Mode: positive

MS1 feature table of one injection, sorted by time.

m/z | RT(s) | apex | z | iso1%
399.310 | 858 | 1.0e1 | - | -
494.463 | 858 | 1.0e1 | - | -
506.455 | 858 | 1.0e1 | - | -
578.546 | 859 | 1.3e1 | - | -
566.565 | 859 | 1.0e1 | - | -
610.618 | 859 | 1.1e1 | - | -
452.407 | 860 | 1.3e1 | - | -
313.905 | 860 | 1.0e1 | - | -
487.351 | 861 | 1.8e1 | - | -
508.477 | 861 | 1.3e1 | - | -
158.957 | 861 | 1.3e1 | - | -
506.465 | 862 | 1.0e1 | - | -
138.979 | 863 | 1.0e1 | - | -
466.435 | 863 | 1.6e1 | - | -
524.519 | 864 | 1.3e1 | - | -
498.497 | 864 | 1.0e1 | - | -
594.592 | 864 | 1.2e1 | - | -
112.516 | 865 | 3.4e1 | - | -
443.344 | 865 | 1.3e1 | - | -
606.586 | 865 | 1.8e1 | - | -
633.608 | 866 | 1.1e1 | - | -
454.439 | 866 | 1.1e1 | - | -
648.650 | 866 | 1.1e1 | - | -
480.457 | 866 | 1.2e1 | - | -
114.012 | 866 | 1.1e1 | - | -
596.601 | 866 | 1.1e1 | - | -
243.884 | 867 | 5.8e1 | - | -
284.904 | 867 | 2.6e1 | - | -
141.957 | 867 | 1.7e1 | - | -
592.571 | 867 | 1.7e1 | - | -
286.913 | 867 | 1.3e1 | - | -
574.536 | 867 | 1.3e1 | - | -
566.546 | 868 | 1.3e1 | - | -
117.958 | 868 | 1.1e1 | - | -
538.518 | 868 | 1.5e1 | - | -
639.149 | 869 | 1.0e1 | - | -
223.988 | 870 | 2.6e1 | - | -
594.593 | 870 | 2.3e1 | - | -
492.454 | 870 | 1.4e1 | - | -
113.963 | 870 | 1.2e1 | - | -
622.620 | 870 | 1.2e1 | - | -
144.984 | 870 | 1.2e1 | - | -
241.882 | 870 | 1.1e1 | - | -
369.182 | 870 | 1.0e1 | - | -
554.568 | 870 | 1.0e1 | - | -
142.988 | 870 | 2.5e1 | - | -
482.468 | 870 | 1.5e1 | - | -
506.471 | 870 | 1.3e1 | - | -
609.613 | 870 | 1.1e1 | - | -
652.702 | 870 | 1.0e1 | - | -
137.961 | 870 | 1.0e1 | - | -
141.979 | 871 | 5.0e1 | - | -
186.978 | 871 | 3.8e1 | - | -
101.070 | 871 | 2.3e1 | - | -
636.649 | 871 | 1.4e1 | - | -
632.596 | 871 | 1.2e1 | - | -
618.595 | 871 | 1.2e1 | - | -
518.471 | 871 | 1.0e1 | - | -
537.503 | 871 | 1.0e1 | - | -
182.962 | 872 | 3.5e1 | - | -
536.505 | 872 | 1.6e1 | - | -
101.506 | 872 | 1.3e1 | - | -
562.518 | 872 | 1.1e1 | - | -
578.550 | 872 | 1.9e1 | - | -
286.915 | 872 | 1.5e1 | - | -
534.479 | 872 | 1.4e1 | - | -
454.438 | 872 | 1.2e1 | - | -
138.978 | 872 | 1.1e1 | - | -
602.558 | 872 | 1.0e1 | - | -
606.593 | 873 | 1.9e1 | - | -
141.983 | 873 | 5.7e1 | - | -
592.583 | 873 | 2.0e1 | - | -
284.911 | 873 | 2.0e1 | - | -
552.546 | 874 | 1.7e1 | - | -
658.614 | 874 | 1.2e1 | - | -
646.633 | 874 | 1.1e1 | - | -
608.597 | 874 | 2.0e1 | - | -
466.270 | 874 | 1.3e1 | - | -
156.990 | 875 | 1.6e1 | - | -
590.558 | 875 | 1.4e1 | - | -
564.536 | 875 | 2.0e1 | - | -
100.959 | 875 | 1.0e1 | - | -
536.515 | 876 | 1.6e1 | - | -
145.954 | 876 | 2.3e1 | - | -
158.965 | 876 | 1.4e1 | - | -
466.438 | 877 | 1.8e1 | - | -
504.447 | 877 | 1.2e1 | - | -
552.538 | 877 | 1.2e1 | - | -
256.261 | 877 | 5.2e1 | - | -
520.479 | 877 | 1.3e1 | - | -
524.507 | 878 | 1.2e1 | - | -
595.583 | 878 | 1.1e1 | - | -
607.579 | 878 | 1.0e1 | - | -
662.656 | 878 | 2.0e1 | - | -
506.242 | 878 | 1.9e1 | - | -
492.440 | 878 | 1.7e1 | - | -
554.545 | 878 | 1.5e1 | - | -
539.183 | 879 | 4.5e1 | - | -
506.461 | 879 | 2.0e1 | - | -
562.531 | 879 | 1.7e1 | - | -
578.559 | 879 | 1.6e1 | - | -
568.568 | 879 | 1.4e1 | - | -
532.472 | 879 | 9.7e0 | - | -
243.882 | 879 | 5.8e1 | - | -
273.164 | 879 | 1.0e1 | - | -
652.674 | 880 | 1.3e1 | - | -
454.432 | 880 | 1.2e1 | - | -
466.256 | 880 | 3.9e1 | - | -
270.092 | 880 | 3.0e1 | - | -
659.281 | 880 | 2.6e1 | - | -
594.589 | 880 | 2.2e1 | - | -
566.559 | 880 | 2.1e1 | - | -
610.607 | 880 | 1.5e1 | - | -
618.606 | 880 | 1.5e1 | - | -
507.470 | 880 | 1.1e1 | - | -
483.264 | 881 | 1.6e1 | - | -
468.442 | 881 | 1.6e1 | - | -
582.579 | 881 | 1.3e1 | - | -
731.429 | 881 | 5.1e1 | 1 | 41
529.392 | 881 | 3.6e1 | - | -
574.509 | 881 | 1.7e1 | - | -
497.297 | 881 | 1.3e1 | - | -
633.404 | 881 | 1.2e1 | - | -
384.188 | 881 | 1.1e1 | - | -
508.478 | 882 | 2.2e1 | - | -
286.904 | 882 | 1.8e1 | - | -
536.501 | 882 | 1.6e1 | - | -
644.619 | 882 | 1.2e1 | - | -
676.676 | 882 | 1.2e1 | - | -
590.569 | 882 | 2.0e1 | - | -
620.611 | 882 | 2.0e1 | - | -
534.498 | 883 | 2.2e1 | - | -
539.187 | 883 | 5.0e1 | 1 | 31
311.258 | 883 | 4.5e1 | - | -
506.251 | 883 | 3.2e1 | - | -
494.464 | 883 | 2.2e1 | - | -
576.542 | 883 | 1.7e1 | - | -
619.595 | 883 | 1.1e1 | - | -
527.231 | 883 | 1.1e1 | - | -
588.540 | 883 | 1.1e1 | - | -
182.960 | 884 | 2.5e1 | - | -
101.506 | 884 | 1.3e1 | - | -
609.599 | 884 | 1.3e1 | - | -
448.257 | 884 | 4.2e1 | - | -
241.880 | 884 | 1.9e1 | - | -
482.466 | 884 | 1.7e1 | - | -
413.280 | 884 | 1.6e1 | - | -
523.491 | 884 | 1.2e1 | - | -
565.554 | 884 | 1.2e1 | - | -
618.583 | 885 | 1.9e1 | - | -
584.495 | 885 | 1.3e1 | - | -
369.264 | 885 | 1.1e1 | - | -
592.576 | 885 | 2.3e1 | - | -
182.964 | 886 | 3.3e1 | - | -
223.987 | 886 | 2.4e1 | - | -
271.090 | 886 | 2.0e1 | - | -
604.575 | 886 | 1.9e1 | - | -
648.638 | 886 | 1.9e1 | - | -
466.264 | 886 | 3.1e1 | - | -
156.989 | 886 | 1.3e1 | - | -
634.618 | 887 | 2.6e1 | - | -
582.604 | 887 | 1.6e1 | - | -
518.474 | 887 | 1.5e1 | - | -
600.547 | 887 | 1.4e1 | - | -
273.171 | 887 | 1.1e1 | - | -
549.520 | 887 | 1.0e1 | - | -
492.445 | 887 | 2.2e1 | - | -
581.586 | 887 | 1.1e1 | - | -
594.596 | 888 | 2.5e1 | - | -
624.634 | 888 | 1.9e1 | - | -
575.538 | 888 | 1.0e1 | - | -
874.500 | 888 | 1.2e1 | - | -
690.687 | 888 | 1.0e1 | - | -
536.511 | 889 | 2.2e1 | - | -
290.606 | 889 | 1.3e1 | - | -
507.274 | 889 | 1.1e1 | - | -
112.517 | 889 | 4.4e1 | - | -
538.524 | 889 | 2.1e1 | - | -
560.504 | 889 | 1.8e1 | - | -
548.500 | 890 | 2.6e1 | - | -
223.984 | 890 | 2.5e1 | - | -
674.660 | 890 | 1.9e1 | - | -
650.664 | 890 | 1.6e1 | - | -
702.676 | 890 | 1.0e1 | - | -
662.650 | 890 | 2.1e1 | - | -
610.616 | 890 | 1.5e1 | - | -
110.016 | 890 | 1.4e1 | - | -
590.560 | 891 | 2.2e1 | - | -
574.523 | 891 | 1.9e1 | - | -
498.493 | 891 | 1.7e1 | - | -
138.976 | 891 | 1.6e1 | - | -
658.620 | 891 | 1.5e1 | - | -
466.425 | 891 | 1.4e1 | - | -
182.193 | 891 | 1.1e1 | - | -
492.455 | 891 | 1.9e1 | - | -
649.634 | 891 | 1.6e1 | - | -
647.629 | 891 | 1.5e1 | - | -
282.279 | 892 | 5.6e1 | - | -
536.517 | 892 | 3.9e1 | - | -
634.609 | 892 | 2.4e1 | - | -
560.514 | 892 | 1.8e1 | - | -
605.574 | 892 | 1.5e1 | - | -
564.534 | 892 | 2.9e1 | - | -
691.463 | 892 | 1.5e1 | - | -
286.906 | 892 | 1.5e1 | - | -
537.511 | 892 | 1.1e1 | - | -
535.508 | 892 | 1.1e1 | - | -
442.439 | 892 | 1.1e1 | - | -
518.468 | 893 | 1.9e1 | - | -
579.555 | 893 | 1.4e1 | - | -
601.408 | 893 | 1.0e1 | - | -
554.570 | 893 | 2.0e1 | - | -
588.548 | 893 | 1.9e1 | - | -
523.501 | 893 | 1.6e1 | - | -
569.581 | 893 | 1.4e1 | - | -
690.685 | 893 | 1.3e1 | - | -
146.981 | 893 | 1.1e1 | - | -
564.545 | 894 | 2.7e1 | - | -
550.531 | 894 | 2.6e1 | - | -
506.466 | 894 | 2.6e1 | - | -
524.513 | 894 | 2.3e1 | - | -
568.568 | 894 | 2.2e1 | - | -
621.618 | 894 | 1.9e1 | - | -
656.619 | 894 | 1.2e1 | - | -
567.553 | 894 | 1.0e1 | - | -
494.460 | 894 | 2.2e1 | - | -
541.192 | 894 | 1.6e1 | - | -
285.913 | 894 | 1.2e1 | - | -
558.494 | 894 | 1.1e1 | - | -
576.551 | 895 | 2.5e1 | - | -
496.488 | 895 | 2.4e1 | - | -
241.883 | 895 | 2.3e1 | - | -
582.589 | 895 | 2.1e1 | - | -
311.258 | 895 | 1.4e1 | - | -
521.472 | 895 | 1.1e1 | - | -
657.597 | 895 | 1.0e1 | - | -
182.960 | 896 | 4.2e1 | - | -
494.477 | 896 | 2.8e1 | - | -
554.561 | 896 | 2.4e1 | - | -
532.473 | 896 | 1.5e1 | - | -
144.983 | 896 | 2.5e1 | - | -
245.880 | 897 | 5.3e1 | - | -
520.478 | 897 | 3.0e1 | - | -
620.605 | 897 | 2.4e1 | - | -
453.779 | 897 | 2.3e1 | - | -
674.656 | 897 | 2.1e1 | - | -
511.498 | 897 | 1.6e1 | - | -
102.127 | 897 | 1.6e1 | - | -
552.543 | 897 | 3.1e1 | - | -
506.458 | 897 | 2.5e1 | - | -
632.613 | 897 | 2.2e1 | - | -
670.609 | 897 | 1.5e1 | - | -
636.635 | 898 | 2.5e1 | - | -
646.625 | 898 | 2.3e1 | - | -
672.612 | 898 | 1.8e1 | - | -
661.641 | 898 | 1.0e1 | - | -
596.609 | 898 | 2.5e1 | - | -
480.449 | 898 | 2.1e1 | - | -
158.963 | 898 | 1.9e1 | - | -
658.622 | 898 | 1.9e1 | - | -
539.534 | 898 | 1.6e1 | - | -
603.570 | 898 | 1.5e1 | - | -
591.571 | 898 | 1.4e1 | - | -
273.160 | 898 | 1.4e1 | - | -
495.463 | 898 | 1.2e1 | - | -
145.955 | 899 | 4.6e1 | - | -
548.517 | 899 | 3.1e1 | - | -
609.601 | 899 | 1.8e1 | - | -
535.498 | 899 | 1.6e1 | - | -
499.493 | 899 | 1.4e1 | - | -
185.989 | 899 | 1.1e1 | - | -
284.910 | 899 | 5.4e1 | - | -
566.559 | 899 | 2.8e1 | - | -
526.533 | 899 | 2.5e1 | - | -
642.467 | 899 | 2.4e1 | - | -
512.507 | 899 | 2.0e1 | - | -
138.981 | 899 | 2.0e1 | - | -
594.600 | 900 | 3.9e1 | - | -
562.526 | 900 | 2.6e1 | - | -
156.992 | 900 | 2.1e1 | - | -
637.629 | 900 | 1.7e1 | - | -
824.531 | 900 | 1.1e1 | - | -
550.520 | 900 | 3.2e1 | - | -
580.566 | 900 | 3.1e1 | - | -
498.497 | 900 | 1.7e1 | - | -
533.481 | 900 | 1.6e1 | - | -
338.338 | 900 | 1.3e1 | - | -
648.625 | 901 | 2.7e1 | - | -
663.644 | 901 | 1.5e1 | - | -
686.642 | 901 | 1.5e1 | - | -
530.462 | 901 | 1.3e1 | - | -
137.968 | 901 | 1.2e1 | - | -
829.500 | 901 | 1.2e1 | - | -
684.626 | 901 | 1.1e1 | - | -
244.886 | 901 | 2.4e1 | - | -
110.016 | 901 | 2.4e1 | - | -
551.522 | 901 | 2.0e1 | - | -
666.670 | 901 | 1.9e1 | - | -
480.440 | 901 | 1.5e1 | - | -
522.497 | 902 | 3.2e1 | - | -
286.907 | 902 | 2.9e1 | - | -
582.595 | 902 | 2.9e1 | - | -
591.562 | 902 | 2.5e1 | - | -
593.570 | 902 | 1.8e1 | - | -
493.458 | 902 | 1.4e1 | - | -
598.618 | 902 | 1.4e1 | - | -
700.666 | 902 | 1.3e1 | - | -
779.516 | 902 | 1.3e1 | - | -
617.585 | 902 | 1.3e1 | - | -
183.960 | 902 | 1.3e1 | - | -
483.470 | 902 | 1.1e1 | - | -
282.278 | 902 | 2.4e1 | - | -
466.434 | 902 | 1.4e1 | - | -
574.534 | 903 | 2.8e1 | - | -
630.596 | 903 | 2.0e1 | - | -
730.511 | 903 | 1.1e1 | - | -
550.531 | 903 | 3.9e1 | - | -
592.570 | 903 | 3.6e1 | - | -
648.642 | 903 | 3.1e1 | - | -
532.481 | 903 | 2.9e1 | - | -
110.019 | 903 | 2.5e1 | - | -
676.661 | 903 | 1.9e1 | - | -
631.578 | 903 | 1.5e1 | - | -
605.568 | 903 | 1.4e1 | - | -
509.488 | 903 | 1.3e1 | - | -
530.472 | 903 | 1.1e1 | - | -
138.979 | 904 | 2.7e1 | - | -
609.291 | 904 | 1.3e1 | - | -
688.674 | 904 | 1.0e1 | - | -
735.486 | 904 | 3.3e1 | - | -
622.626 | 904 | 3.1e1 | - | -
603.410 | 904 | 2.6e1 | - | -
644.614 | 904 | 2.3e1 | - | -
553.545 | 904 | 1.9e1 | - | -
485.279 | 904 | 1.5e1 | - | -
154.970 | 904 | 1.4e1 | - | -
604.402 | 904 | 1.3e1 | - | -
229.138 | 904 | 1.0e1 | - | -
590.564 | 905 | 3.7e1 | - | -
142.992 | 905 | 3.7e1 | - | -
736.466 | 905 | 2.2e1 | - | -
504.450 | 905 | 1.4e1 | - | -
677.645 | 905 | 1.3e1 | - | -
109.518 | 905 | 1.3e1 | - | -
588.538 | 905 | 2.6e1 | - | -
586.527 | 905 | 1.8e1 | - | -
313.904 | 905 | 1.6e1 | - | -
125.971 | 905 | 1.6e1 | - | -
541.553 | 905 | 1.2e1 | - | -
661.646 | 905 | 1.1e1 | - | -
138.981 | 906 | 2.8e1 | - | -
638.641 | 906 | 2.7e1 | - | -
583.585 | 906 | 2.1e1 | - | -
241.881 | 906 | 1.8e1 | - | -
101.965 | 906 | 1.6e1 | - | -
524.400 | 906 | 1.1e1 | - | -
578.563 | 906 | 4.9e1 | - | -
114.014 | 906 | 2.8e1 | - | -
616.584 | 906 | 2.7e1 | - | -
618.593 | 906 | 2.6e1 | - | -
563.534 | 906 | 2.0e1 | - | -
637.641 | 906 | 1.9e1 | - | -
690.682 | 906 | 1.5e1 | - | -
548.510 | 907 | 3.3e1 | - | -
560.521 | 907 | 3.0e1 | - | -
482.463 | 907 | 2.8e1 | - | -
546.505 | 907 | 2.4e1 | - | -
581.578 | 907 | 2.4e1 | - | -
497.491 | 907 | 1.5e1 | - | -
137.965 | 907 | 1.5e1 | - | -
478.433 | 907 | 1.4e1 | - | -
559.374 | 907 | 4.2e1 | 1 | 41
594.589 | 907 | 3.9e1 | 1 | 48
534.496 | 907 | 3.5e1 | - | -
656.608 | 907 | 2.0e1 | - | -
511.503 | 907 | 1.7e1 | - | -
468.454 | 907 | 1.6e1 | - | -
124.960 | 907 | 1.4e1 | - | -
313.271 | 908 | 5.4e1 | - | -
524.517 | 908 | 4.7e1 | 1 | 47
550.526 | 908 | 4.3e1 | 1 | 55
494.466 | 908 | 3.3e1 | - | -
512.509 | 908 | 2.4e1 | - | -
551.520 | 908 | 2.2e1 | - | -
635.624 | 908 | 2.1e1 | - | -
700.660 | 908 | 1.6e1 | - | -
516.335 | 908 | 1.2e1 | - | -
632.618 | 908 | 2.9e1 | - | -
579.561 | 908 | 2.4e1 | - | -
537.524 | 908 | 1.7e1 | - | -
314.279 | 908 | 1.5e1 | - | -
686.510 | 908 | 1.5e1 | - | -
490.434 | 908 | 1.2e1 | - | -
111.911 | 908 | 1.0e1 | - | -
245.877 | 909 | 4.6e1 | - | -
182.189 | 909 | 1.2e1 | - | -
545.490 | 909 | 1.2e1 | - | -
284.912 | 909 | 5.0e1 | - | -
560.511 | 909 | 3.0e1 | - | -
588.550 | 909 | 2.9e1 | - | -
